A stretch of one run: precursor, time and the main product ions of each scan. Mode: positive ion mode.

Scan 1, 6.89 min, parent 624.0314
m/z 393.970;5, 455.988;5, 477.989;7, 540.005;14, 558.014;6, 622.029;100

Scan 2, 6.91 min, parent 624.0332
m/z 393.968;5, 475.993;4, 477.991;6, 540.006;15, 558.017;5, 622.029;100

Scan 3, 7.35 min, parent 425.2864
m/z 425.287;100

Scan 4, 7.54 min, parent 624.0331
m/z 477.990;6, 540.006;15, 558.015;5, 622.029;100

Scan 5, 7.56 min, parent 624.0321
m/z 477.988;7, 540.005;13, 622.029;100

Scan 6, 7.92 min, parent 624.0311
m/z 477.989;5, 540.004;14, 558.015;5, 622.029;100

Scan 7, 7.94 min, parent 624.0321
m/z 477.989;5, 540.005;13, 558.015;5, 622.029;100

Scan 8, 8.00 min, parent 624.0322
m/z 477.989;5, 540.004;14, 558.015;5, 622.029;100

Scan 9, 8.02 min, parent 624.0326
m/z 393.969;5, 475.994;4, 477.988;6, 540.005;15, 558.015;6, 622.029;100

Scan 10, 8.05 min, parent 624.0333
m/z 393.969;4, 475.993;5, 477.988;6, 540.005;14, 558.016;5, 622.029;100

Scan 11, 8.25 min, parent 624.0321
m/z 477.989;6, 540.004;15, 622.029;100

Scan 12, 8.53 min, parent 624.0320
m/z 393.970;5, 475.994;5, 477.988;7, 540.005;14, 558.015;5, 622.029;100

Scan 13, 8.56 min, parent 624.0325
m/z 393.971;4, 475.994;4, 477.988;7, 540.006;15, 558.015;5, 622.029;100

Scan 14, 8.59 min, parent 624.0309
m/z 477.988;6, 540.007;14, 558.015;5, 622.029;100

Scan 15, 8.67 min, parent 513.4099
m/z 513.411;100, 513.501;3

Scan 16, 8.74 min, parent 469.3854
m/z 172.114;6, 469.385;100

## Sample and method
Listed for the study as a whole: Blanks, Standards, Soil
Project: 3D Nightshades Soils, Blanks, Standards
Keywords: Plants, Soil, Untargeted Metabolomics, Metabolomics
MassIVE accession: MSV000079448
